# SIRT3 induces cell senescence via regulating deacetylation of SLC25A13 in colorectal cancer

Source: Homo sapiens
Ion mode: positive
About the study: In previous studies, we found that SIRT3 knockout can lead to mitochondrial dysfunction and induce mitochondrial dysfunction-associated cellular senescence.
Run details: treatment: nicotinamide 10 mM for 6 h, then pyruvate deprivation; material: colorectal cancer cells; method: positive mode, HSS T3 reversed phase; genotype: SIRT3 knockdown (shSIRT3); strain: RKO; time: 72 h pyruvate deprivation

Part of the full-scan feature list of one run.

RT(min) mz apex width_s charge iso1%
1.14 340.930 7.2e6 7 1 15
1.17 90.977 1.1e8 4 1 1
1.17 115.036 1.7e7 5 - -
1.18 226.950 2.4e8 5 1 4
1.18 362.924 7.0e7 5 1 7
1.18 158.963 6.9e7 5 - -
1.18 430.911 6.6e7 5 1 7
1.18 294.937 4.3e7 5 1 5
1.18 498.899 4.0e7 5 1 9
1.18 566.885 3.5e7 5 - -
1.18 242.924 3.1e7 5 1 3
1.18 702.859 2.9e7 5 1 13
1.18 634.872 2.7e7 5 1 10
1.18 770.846 2.2e7 5 1 11
1.18 838.833 1.9e7 5 1 12
1.18 378.898 1.3e7 5 - -
1.18 446.885 1.1e7 5 1 8
1.18 310.911 8.9e6 5 - -
1.18 906.820 8.8e6 4 1 19
1.18 668.866 7.1e6 4 1 13
1.18 600.879 6.2e6 4 1 13
1.18 514.872 6.1e6 5 - -
1.18 582.859 5.7e6 5 - -
1.21 232.916 2.8e7 3 - -
1.21 278.921 1.2e7 3 - -
1.23 164.929 1.1e8 3 - -
1.23 142.947 6.7e7 3 - -
1.23 80.948 2.4e7 4 - -
1.23 180.903 1.6e7 4 - -
1.23 290.874 9.4e6 3 - -
1.23 342.846 5.6e6 3 - -
1.24 222.887 1.1e7 5 - -
1.24 280.846 6.3e6 4 - -
1.26 80.948 7.8e7 3 - -
1.26 216.922 3.8e7 5 1 2
1.26 82.945 2.7e7 4 - -
1.26 96.922 1.8e7 3 - -
1.26 208.890 1.2e7 4 - -
1.26 148.935 1.0e7 4 - -
1.26 274.880 8.3e6 3 - -
1.26 232.895 8.2e6 4 - -
1.26 334.835 6.5e6 3 - -
1.26 276.877 5.7e6 3 - -
1.26 98.919 5.6e6 4 - -
1.27 206.893 2.0e7 4 - -
1.27 197.100 1.8e7 3 - -
1.27 264.851 1.4e7 4 - -
1.27 219.082 1.3e7 5 - -
1.27 138.906 1.3e7 5 - -
1.27 266.848 1.2e7 4 - -
1.27 256.819 1.1e7 5 - -
1.27 140.903 8.7e6 5 - -
1.27 254.822 8.3e6 4 - -
1.27 324.806 7.6e6 4 - -
1.27 219.025 7.4e6 6 1 5
1.27 332.838 7.4e6 3 - -
1.27 392.793 6.5e6 3 - -
1.27 228.036 6.2e6 3 - -
1.27 390.796 6.1e6 3 - -
1.27 382.765 5.9e6 3 - -
1.27 222.867 5.9e6 4 - -
1.27 322.809 5.9e6 3 - -
1.28 175.118 9.4e7 3 1 6
1.28 206.054 4.4e7 3 1 5
1.28 188.175 1.0e7 3 - -
1.28 134.018 9.5e6 3 - -
1.28 172.057 8.9e6 3 - -
1.28 178.058 8.1e6 3 - -
1.30 147.076 1.1e8 3 1 6
1.30 184.072 6.3e7 3 1 5
1.30 169.058 4.3e7 4 1 5
1.30 203.052 2.9e7 8 1 8
1.30 191.039 2.1e7 3 - -
1.30 156.076 2.0e7 3 1 7
1.30 134.044 8.6e6 3 - -
1.31 104.107 8.3e8 5 1 6
1.31 120.065 8.8e7 4 1 4
1.31 243.182 3.2e7 3 - -
1.31 142.047 2.8e7 3 - -
1.31 164.029 2.7e7 3 - -
1.31 185.031 1.0e7 3 - -
1.33 148.060 3.4e8 4 1 5
1.33 130.049 8.9e7 5 1 5
1.33 84.045 6.1e7 2 1 5
1.33 258.109 3.5e7 3 1 9
1.33 102.055 2.0e7 4 1 4
1.33 214.005 1.0e7 5 - -
1.33 280.090 8.9e6 4 - -
1.33 361.057 7.9e6 3 - -
1.33 115.111 6.8e6 3 - -
1.33 339.076 5.8e6 3 - -
1.33 207.997 5.8e6 3 - -
1.33 383.039 5.7e6 3 - -
1.34 98.984 1.1e8 3 - -
1.34 170.042 1.0e8 4 1 5
1.34 192.023 5.2e7 4 1 6
1.34 311.981 1.7e7 4 - -
1.34 175.057 1.5e7 3 - -
1.34 290.000 1.3e7 3 - -
1.34 186.015 1.1e7 4 - -
1.34 333.963 9.9e6 4 - -
1.34 152.031 7.2e6 4 - -
1.34 431.940 6.2e6 4 - -
1.34 409.958 5.6e6 4 - -
1.35 118.086 2.5e7 3 1 5
1.35 105.111 1.3e7 3 - -
1.37 137.070 1.6e8 3 - -
1.37 162.112 9.3e7 3 1 8
1.37 142.947 2.7e7 3 - -
1.37 84.081 2.7e7 8 1 7
1.37 89.060 1.4e7 4 1 5
1.37 262.905 9.4e6 6 - -
1.37 99.080 8.2e6 21 - -
1.37 115.112 7.7e6 18 - -
1.37 145.049 6.1e6 16 - -
1.38 120.966 6.3e6 7 - -
1.40 173.041 3.5e7 4 1 5
1.41 115.036 4.0e7 3 - -
1.41 354.075 7.1e6 4 - -
1.42 132.076 1.2e9 3 1 0
1.42 265.110 1.8e8 6 1 12
1.42 133.080 5.2e7 3 1 12
1.42 122.071 4.1e7 4 1 6
1.42 263.145 3.4e7 3 - -
1.42 146.117 2.5e7 3 - -
1.42 332.093 2.1e7 3 1 11
1.42 324.057 2.0e7 3 - -
1.42 144.047 1.7e7 6 - -
1.42 112.050 1.6e7 3 - -
1.42 178.070 1.5e7 3 - -
1.42 348.068 1.2e7 3 - -
1.42 310.112 1.1e7 3 - -
1.42 244.078 9.2e6 4 1 11
1.42 204.086 8.7e6 3 - -
1.42 114.066 8.7e6 5 - -
1.42 280.101 6.7e6 3 - -
1.44 116.070 9.7e8 3 1 5
1.44 630.067 2.9e7 3 1 23
1.44 204.122 2.8e7 3 1 9
1.44 203.149 2.5e7 3 - -
1.44 138.052 2.0e7 3 - -
1.44 652.049 2.0e7 3 1 20
1.44 150.077 1.5e7 3 1 5
1.44 154.058 1.5e7 3 - -
1.44 90.055 1.4e7 27 - -
1.44 608.085 1.3e7 3 1 20
1.44 346.039 9.8e6 3 - -
1.44 136.048 9.2e6 3 - -
1.44 674.031 7.7e6 3 1 22
1.44 224.127 7.0e6 4 1 19
1.44 364.063 6.5e6 3 - -
1.44 267.057 5.9e6 3 - -
1.44 282.118 5.8e6 4 - -
1.44 266.073 5.7e6 3 - -
1.47 178.992 8.9e6 5 - -
1.47 157.010 8.8e6 5 - -
1.48 79.022 1.9e7 8 - -
1.48 164.929 1.7e7 5 - -
1.49 118.086 8.5e7 4 1 6
1.49 80.948 2.3e7 10 - -
1.49 82.945 8.3e6 11 - -
1.49 256.819 7.0e6 8 - -
1.49 254.822 5.6e6 8 - -
1.54 175.118 6.9e6 12 1 7
1.55 192.032 1.1e7 4 1 9
1.55 635.138 8.0e6 9 1 25
1.57 104.107 1.1e8 21 - -
1.57 307.082 4.7e7 10 2 22
1.57 613.156 1.0e7 10 1 24
1.57 184.072 8.7e6 15 1 5
1.58 142.947 1.3e7 14 - -
1.58 147.076 5.7e6 18 - -
1.58 203.052 5.7e6 16 1 7
1.59 104.107 8.8e7 4 - -
1.61 374.035 6.0e6 13 1 14
1.62 330.071 3.2e7 23 1 10
1.62 152.056 2.0e7 8 - -
1.62 352.053 9.6e6 18 1 12
1.62 190.012 7.6e6 19 1 5
1.65 137.070 9.9e6 22 - -
1.67 130.049 1.1e7 3 - -
1.68 98.984 5.3e7 3 - -
1.71 84.045 9.8e6 8 - -
1.72 98.984 5.6e7 4 - -
1.72 84.081 1.8e7 10 - -
1.75 99.080 9.4e6 5 - -
1.75 84.045 9.3e6 6 - -
1.81 116.070 2.8e7 24 - -
1.81 174.038 1.6e7 18 1 7
1.81 99.080 9.4e6 7 - -
1.81 115.111 8.9e6 16 - -
1.83 157.010 5.7e6 8 1 5
1.84 145.049 8.8e6 15 - -
1.86 324.057 9.6e6 6 1 10
1.87 84.081 2.2e7 9 - -
1.87 89.060 1.3e7 13 - -
1.88 174.038 1.8e7 6 - -
1.90 113.034 3.5e7 20 - -
1.91 130.049 1.0e7 5 - -
1.93 118.086 9.8e7 6 1 6
1.94 84.081 2.3e7 12 - -
1.94 89.060 1.3e7 4 - -
1.94 123.055 1.1e7 52 - -
1.94 255.096 8.1e6 6 1 13
1.96 150.058 3.0e7 4 - -
1.96 99.080 9.2e6 13 - -
1.97 130.049 9.9e6 7 - -
1.99 127.039 1.2e7 82 1 8
1.99 145.049 9.9e6 23 1 8
1.99 84.045 9.7e6 19 - -
2.00 133.031 8.3e6 6 - -
2.01 153.059 8.9e6 12 - -
2.01 166.052 7.7e6 32 - -
2.04 150.077 3.7e7 5 1 7
2.04 192.032 8.9e6 6 1 6
2.06 89.060 1.4e7 7 - -
2.07 174.038 1.5e7 9 - -
2.07 153.059 1.5e7 4 - -
2.07 75.044 8.6e6 57 1 7
2.07 115.112 8.6e6 11 - -
2.09 148.042 1.3e7 13 - -
2.10 89.060 1.5e7 9 - -
2.13 136.061 8.6e7 4 1 6
2.13 287.110 1.0e7 4 1 10
2.14 627.183 9.4e6 9 1 29
2.16 112.050 2.0e7 5 1 6
2.16 84.081 1.9e7 6 - -
2.16 115.111 8.4e6 8 - -
2.16 152.049 6.9e6 9 - -
2.19 152.056 1.2e9 8 1 5
2.19 303.104 7.6e7 8 1 11
2.19 153.053 2.4e7 8 1 5
2.19 325.086 1.1e7 16 1 10
2.19 135.030 6.4e6 9 1 7
2.20 244.091 2.2e7 10 1 10
2.20 174.038 1.8e7 10 - -
2.20 153.040 9.9e6 7 1 5
2.20 459.138 6.8e6 11 1 19
2.21 395.140 2.7e7 9 1 14
2.21 112.050 2.6e7 5 1 4
2.21 118.086 1.1e7 9 - -
2.23 130.049 1.1e7 12 - -
2.24 148.042 1.6e7 10 - -
2.24 256.080 8.8e6 8 1 11
2.26 150.058 1.5e8 12 1 0
2.26 133.031 3.5e7 12 1 5
2.26 204.122 1.5e7 8 1 9
2.26 84.045 9.9e6 5 - -
2.26 151.061 8.9e6 13 - -
2.26 104.053 6.7e6 6 1 7
2.26 124.039 6.5e6 11 1 10
2.27 99.080 9.1e6 13 - -
2.29 113.034 1.0e8 9 1 5
2.29 145.049 9.3e6 26 - -
2.32 325.041 1.7e7 9 1 10
2.33 84.045 1.0e7 4 - -
2.35 130.049 2.8e7 7 - -
2.37 148.042 2.2e7 11 - -
2.37 99.080 9.0e6 5 - -
2.40 89.060 1.4e7 11 - -
2.40 330.071 1.0e7 21 - -
2.40 245.076 5.7e6 10 1 12
2.40 136.061 5.6e6 12 - -
2.42 130.049 4.2e7 7 1 6
2.45 84.045 1.3e7 23 1 6
2.45 118.086 5.7e6 12 - -
2.46 99.080 9.3e6 6 - -
2.48 338.100 1.5e7 6 1 11
2.52 308.089 8.3e8 9 1 10
2.52 615.171 2.6e7 6 1 28
2.52 179.048 7.4e6 8 1 5
2.60 84.081 3.0e7 17 - -
2.60 89.060 1.5e7 12 - -
2.60 159.027 8.1e6 4 - -
2.61 113.034 1.3e7 7 - -
2.63 123.055 7.0e8 8 1 0
2.63 124.058 4.8e7 8 1 3
2.64 259.092 7.6e6 8 1 12
2.66 137.045 4.0e8 5 - -
2.66 89.060 1.5e7 9 - -
2.66 99.080 9.9e6 22 - -
2.66 115.111 9.7e6 26 - -
2.66 75.044 8.9e6 6 - -
2.69 159.027 1.3e7 6 - -
2.73 348.068 3.6e7 12 1 10
2.76 84.045 8.7e6 12 - -
2.77 137.045 6.0e8 7 - -
2.77 130.049 2.0e7 10 - -
2.79 89.060 1.7e7 5 - -
2.85 159.027 1.7e7 10 - -
2.89 130.049 2.6e7 5 - -
2.92 159.027 2.4e7 3 1 6
2.92 295.065 2.0e7 24 1 11
2.92 115.112 1.1e7 22 - -
2.92 75.044 9.5e6 24 - -
2.95 84.045 8.5e6 4 - -
2.97 137.040 6.8e6 15 - -
3.00 137.045 1.1e9 13 1 0
3.04 159.027 1.9e7 7 - -
3.04 137.049 6.1e6 12 - -
3.06 130.049 3.3e7 11 - -
3.07 137.045 1.4e9 7 1 5
3.07 138.042 2.1e7 16 1 7
3.09 273.083 7.2e7 13 1 11
3.10 84.081 2.8e7 8 - -
3.14 170.080 9.0e6 10 - -
3.16 89.060 1.7e7 35 - -
3.16 166.072 8.5e6 7 - -
3.17 115.111 1.0e7 7 - -
3.17 99.080 9.7e6 23 - -
3.19 127.039 1.0e7 30 - -
3.19 145.049 8.7e6 42 - -
3.19 84.045 7.5e6 7 - -
3.22 170.080 1.6e7 6 1 9
3.25 86.097 2.0e7 3 - -
3.28 364.063 1.9e7 15 1 10
3.29 99.080 9.7e6 4 - -
3.32 166.072 2.9e7 6 1 7
3.32 113.034 1.0e7 14 - -
3.34 115.112 9.2e6 8 - -
3.38 115.111 9.7e6 13 - -
3.40 132.101 2.1e8 10 - -
3.40 84.081 3.0e7 4 - -
3.42 268.139 1.3e7 22 1 13
3.44 84.081 3.0e7 17 - -
3.44 113.034 1.8e7 7 - -
3.45 99.080 1.0e7 5 - -
3.47 101.023 7.0e6 16 - -
3.49 132.101 2.9e8 5 - -
3.49 608.085 2.0e7 54 - -
3.49 89.060 1.8e7 11 - -
3.49 166.072 1.3e7 6 - -
3.49 136.075 9.9e6 8 - -
3.49 318.118 6.1e6 18 1 15
3.50 86.097 9.7e7 18 1 5
3.53 101.023 8.6e6 5 1 5
3.53 204.086 7.3e6 40 - -
3.56 145.049 8.3e6 11 - -
3.57 99.080 1.0e7 8 - -
3.57 84.045 6.8e6 4 - -
3.59 132.101 3.5e8 6 - -
3.59 113.034 4.0e7 9 - -
3.59 166.072 1.7e7 6 - -
3.60 145.049 7.1e6 3 - -
3.66 165.054 9.7e6 18 - -
3.67 113.034 4.3e7 5 1 4
3.67 166.072 3.6e7 5 1 7
3.67 115.112 9.9e6 7 - -
3.69 99.080 1.0e7 12 - -
3.69 127.039 9.3e6 5 - -
3.70 84.081 3.0e7 5 - -
3.70 89.060 1.7e7 14 - -
3.70 130.049 8.5e6 7 - -
3.75 86.097 1.0e8 9 1 0
3.75 282.118 1.1e7 12 1 13
3.76 132.101 5.3e8 11 1 0
3.76 133.105 3.6e7 17 1 7
3.76 87.100 5.9e6 5 - -
3.82 113.034 4.9e7 9 - -
3.88 99.080 1.0e7 7 - -
3.89 84.045 7.5e6 100 - -
3.91 182.080 1.6e8 11 1 10
3.91 136.075 3.2e7 11 1 9
3.91 165.054 2.7e7 11 1 11
3.91 123.044 1.4e7 11 1 7
3.91 119.049 7.2e6 11 1 9
3.91 147.043 5.8e6 11 1 11
3.91 91.054 5.7e6 11 1 7
3.95 84.081 3.3e7 10 - -
3.98 127.039 1.1e7 37 - -
3.98 145.049 9.7e6 91 - -
3.98 130.049 8.8e6 6 - -
4.04 84.081 3.2e7 6 - -
4.19 130.049 8.4e6 17 - -
4.21 84.081 3.4e7 9 - -
4.28 84.081 3.4e7 8 - -
4.34 113.034 1.3e8 22 - -
4.34 130.049 7.9e6 4 - -
4.37 150.077 1.2e7 10 1 7
4.38 89.060 1.8e7 20 - -
4.43 99.080 1.0e7 37 - -
4.47 113.034 2.2e8 8 1 4
4.49 245.076 7.9e7 18 1 10
4.49 267.057 3.8e7 18 1 10
4.49 75.044 8.5e6 10 - -
4.50 84.081 3.6e7 5 - -
4.50 489.144 1.4e7 11 1 19
4.55 123.055 8.6e6 14 - -
4.62 89.060 1.9e7 5 - -
4.64 322.105 6.0e6 17 1 12
4.70 166.072 1.9e7 5 - -
4.71 89.060 1.8e7 11 - -
4.73 113.034 2.5e7 16 - -
4.77 130.049 7.6e6 15 - -
4.82 127.039 9.7e6 35 - -
4.82 123.055 8.9e6 36 - -
4.85 84.081 3.5e7 12 - -
4.89 166.072 4.6e7 9 1 7
4.91 84.081 3.7e7 5 - -
5.06 127.050 6.5e6 4 - -
